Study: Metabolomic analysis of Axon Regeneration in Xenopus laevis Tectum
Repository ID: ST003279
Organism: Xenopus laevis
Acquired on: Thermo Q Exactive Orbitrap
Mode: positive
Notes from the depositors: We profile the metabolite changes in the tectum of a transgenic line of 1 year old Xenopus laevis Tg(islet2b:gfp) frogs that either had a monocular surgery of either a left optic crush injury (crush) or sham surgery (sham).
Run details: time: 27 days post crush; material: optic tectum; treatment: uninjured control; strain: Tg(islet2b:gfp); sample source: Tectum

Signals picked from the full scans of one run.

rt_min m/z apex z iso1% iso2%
11.98 79.9902 2.3e5 - - -
11.98 144.9818 2.0e5 1 3 42
11.98 279.0924 1.9e5 1 19 -
11.98 298.3095 1.6e5 1 19 -
11.98 217.1040 1.5e5 1 7 -
11.98 196.2054 1.4e5 1 14 -
11.98 332.3300 1.3e5 1 26 -
11.98 308.2421 1.3e5 1 17 -
12.00 105.0424 1.3e6 1 4 -
12.00 111.0917 2.5e5 1 5 -
12.00 313.1974 2.0e5 1 15 -
12.00 102.1279 1.5e5 1 7 -
12.00 255.1559 1.3e5 1 14 -
12.17 105.0424 3.3e5 - - -
12.19 104.1071 7.6e5 - - -
12.21 113.1073 6.6e5 - - -
12.21 102.0915 3.4e5 - - -
12.21 273.1662 3.0e5 1 13 -
12.21 313.1973 1.4e5 - - -
12.21 217.1040 1.3e5 1 8 -
12.23 74.0969 1.3e6 - - -
12.23 105.0424 8.9e5 - - -
12.24 74.0968 3.9e5 - - -
12.30 83.0607 4.4e5 1 5 -
12.31 217.1039 1.3e5 1 10 -
12.33 102.0915 9.3e5 1 5 -
12.33 79.9901 2.7e5 1 2 7
12.33 102.1279 2.5e5 1 7 -
12.33 111.0917 1.5e5 1 7 -
12.35 273.1662 3.4e5 1 12 -
12.35 86.0968 3.0e5 1 6 -
12.35 298.3094 2.3e5 1 22 -
12.35 332.3299 2.0e5 - - -
12.35 279.0923 1.9e5 1 21 -
12.35 282.3145 1.9e5 - - -
12.35 304.2988 1.6e5 - - -
12.35 88.1124 1.5e5 - - -
12.35 256.2989 1.4e5 1 17 -
12.35 300.3250 1.4e5 - - -
12.40 74.0969 1.6e6 - - -
12.47 167.1537 1.6e5 - - -
12.52 113.1073 7.0e5 - - -
12.54 105.0424 5.8e5 - - -
12.54 79.9901 1.7e5 - - -
12.59 298.3094 1.4e6 1 20 2
12.59 332.3300 1.1e6 1 23 3
12.59 273.1663 1.1e6 1 12 -
12.59 282.3146 1.0e6 1 19 6
12.59 304.2988 9.4e5 1 22 2
12.59 300.3251 7.6e5 1 20 2
12.59 256.2990 7.3e5 1 17 -
12.59 279.0924 7.1e5 1 22 -
12.59 167.1538 5.8e5 1 10 7
12.59 144.9817 4.8e5 1 5 45
12.59 217.1040 4.7e5 1 8 -
12.59 352.1812 4.3e5 1 25 -
12.59 313.1974 4.3e5 1 17 -
12.59 324.1500 3.4e5 1 20 -
12.59 146.1172 3.0e5 1 8 -
12.59 215.1248 3.0e5 1 8 -
12.59 360.3612 2.8e5 1 26 -
12.59 255.1558 2.8e5 1 12 -
12.59 296.2938 2.7e5 1 20 -
12.59 196.2054 2.7e5 1 9 -
12.59 261.1300 2.4e5 1 10 -
12.59 337.1452 2.3e5 1 20 -
12.59 203.1749 2.3e5 1 8 -
12.59 118.1226 2.1e5 1 6 -
12.59 353.1441 2.1e5 1 26 -
12.59 308.2421 2.1e5 1 15 -
12.59 202.1795 2.0e5 1 12 10
12.59 111.0917 2.0e5 1 7 -
12.59 182.1898 1.9e5 1 14 -
12.59 305.1560 1.8e5 1 11 -
12.59 263.0880 1.8e5 1 21 -
12.59 130.1588 1.8e5 1 9 -
12.59 296.2421 1.8e5 1 10 -
12.59 125.1072 1.7e5 - - -
12.59 346.3092 1.7e5 1 24 -
12.59 119.1178 1.7e5 - - -
12.59 318.2911 1.6e5 1 21 42
12.59 240.1797 1.6e5 1 11 -
12.59 312.2886 1.5e5 1 20 -
12.59 576.4087 1.5e5 1 27 -
12.59 532.3827 1.4e5 1 28 -
12.59 116.1069 1.4e5 - - -
12.59 336.2731 1.3e5 1 20 -
12.59 222.1693 1.3e5 1 9 11
12.59 280.2989 1.3e5 - - -
12.59 250.2004 1.3e5 1 14 -
12.59 331.2080 1.3e5 1 17 -
12.61 74.0969 1.6e6 - - -
12.61 102.0915 5.9e5 - - -
12.61 105.0424 5.4e5 - - -
12.61 86.0968 2.6e5 - - -
12.66 113.1072 3.0e5 - - -
12.68 74.0968 7.7e5 - - -
12.70 102.1279 1.2e6 1 6 -
12.70 88.1124 1.1e6 1 6 -
12.70 105.1104 8.4e5 - - -
12.70 75.1003 5.4e5 - - -
12.70 79.9901 4.6e5 - - -
12.70 95.0606 4.1e5 - - -
12.70 111.0917 4.0e5 - - -
12.70 100.1123 3.9e5 - - -
12.70 106.0458 2.4e5 - - -
12.70 97.0763 2.3e5 - - -
12.70 74.0718 1.9e5 - - -
12.70 81.0452 1.8e5 - - -
12.70 123.0790 1.3e5 - - -
12.78 87.0920 1.9e5 - - -
12.78 81.0451 1.7e5 - - -
12.80 102.1279 1.3e6 1 6 -
12.80 83.0608 1.3e6 1 5 -
12.80 88.1124 1.3e6 1 6 -
12.80 298.3095 1.2e6 1 18 2
12.80 332.3301 9.7e5 1 23 3
12.80 273.1663 9.6e5 1 14 -
12.80 282.3146 9.2e5 1 20 6
12.80 279.0925 7.2e5 1 18 3
12.80 304.2989 7.2e5 1 25 3
12.80 79.9902 6.5e5 - - -
12.80 256.2990 6.4e5 1 18 -
12.80 300.3251 6.3e5 1 18 -
12.80 352.1813 5.3e5 1 25 -
12.80 75.1003 5.2e5 - - -
12.80 217.1041 4.6e5 1 10 -
12.80 111.0917 4.2e5 - - -
12.80 313.1975 3.9e5 1 16 -
12.80 100.1123 3.9e5 1 8 -
12.80 324.1501 3.8e5 1 22 -
12.80 337.1453 3.5e5 1 22 -
12.80 146.1172 3.0e5 1 8 -
12.80 95.0607 3.0e5 - - -
12.80 215.1248 2.9e5 1 10 -
12.80 255.1559 2.7e5 1 13 -
12.80 360.3612 2.6e5 1 23 -
12.80 261.1301 2.4e5 1 11 -
12.80 296.2939 2.4e5 1 23 -
12.80 118.1226 2.3e5 1 9 -
12.80 196.2055 2.1e5 1 16 -
12.80 103.0949 2.1e5 - - -
12.80 203.1749 2.1e5 1 12 -
12.80 202.1796 2.0e5 1 11 13
12.80 263.0881 1.8e5 1 17 -
12.80 353.1442 1.8e5 1 28 -
12.80 130.1588 1.7e5 - - -
12.80 125.1072 1.6e5 - - -
12.80 74.0718 1.6e5 - - -
12.80 305.1561 1.6e5 1 16 -
12.80 119.1178 1.5e5 - - -
12.80 308.2421 1.5e5 1 16 -
12.80 182.1899 1.5e5 1 14 -
12.80 158.1536 1.5e5 1 9 -
12.80 346.3093 1.5e5 1 22 -
12.80 123.0790 1.4e5 - - -
12.80 312.2886 1.3e5 1 20 -
12.80 250.2005 1.3e5 1 15 -
12.80 114.1107 1.3e5 - - -
12.82 167.1538 5.0e5 1 9 7
12.82 144.9818 3.4e5 1 4 45
12.84 74.0969 1.4e6 - - -
12.91 88.1124 2.6e5 1 5 -
12.91 83.0608 2.2e5 - - -
12.91 105.1104 1.8e5 1 4 -
12.92 167.1537 1.3e5 - - -
12.99 105.0424 1.6e6 1 4 -
12.99 83.0607 4.3e5 1 4 -
12.99 88.1124 4.1e5 1 6 -
12.99 102.1278 3.4e5 1 7 -
12.99 79.9901 2.6e5 - - -
12.99 75.1002 1.3e5 - - -
13.01 74.0969 6.6e5 - - -
13.06 88.1124 3.4e5 - - -
13.06 79.9901 2.1e5 - - -
13.06 83.0608 2.0e5 - - -
13.08 74.0969 5.5e5 - - -
13.13 167.1537 1.3e5 - - -
13.19 102.0915 3.7e5 1 10 -
13.19 105.0424 3.6e5 1 10 -
13.20 298.3094 5.4e5 1 20 -
13.20 282.3145 3.7e5 1 20 -
13.20 332.3299 3.7e5 1 24 3
13.20 88.1124 3.7e5 1 5 -
13.20 113.1073 3.0e5 1 8 -
13.20 304.2988 2.9e5 1 23 2
13.20 273.1662 2.9e5 1 12 -
13.20 102.1279 2.7e5 1 7 -
13.20 352.1812 2.5e5 1 24 -
13.20 83.0608 2.4e5 1 4 -
13.20 300.3250 2.4e5 1 21 -
13.20 256.2990 2.3e5 1 17 -
13.20 105.1104 2.1e5 1 4 -
13.20 79.9901 1.8e5 - - -
13.20 324.1500 1.4e5 1 23 -
13.20 217.1040 1.4e5 1 8 -
13.32 113.1073 2.9e5 - - -
13.50 102.0915 1.6e6 1 8 -
13.50 105.0425 1.1e6 - - -
13.50 88.1124 8.8e5 1 10 -
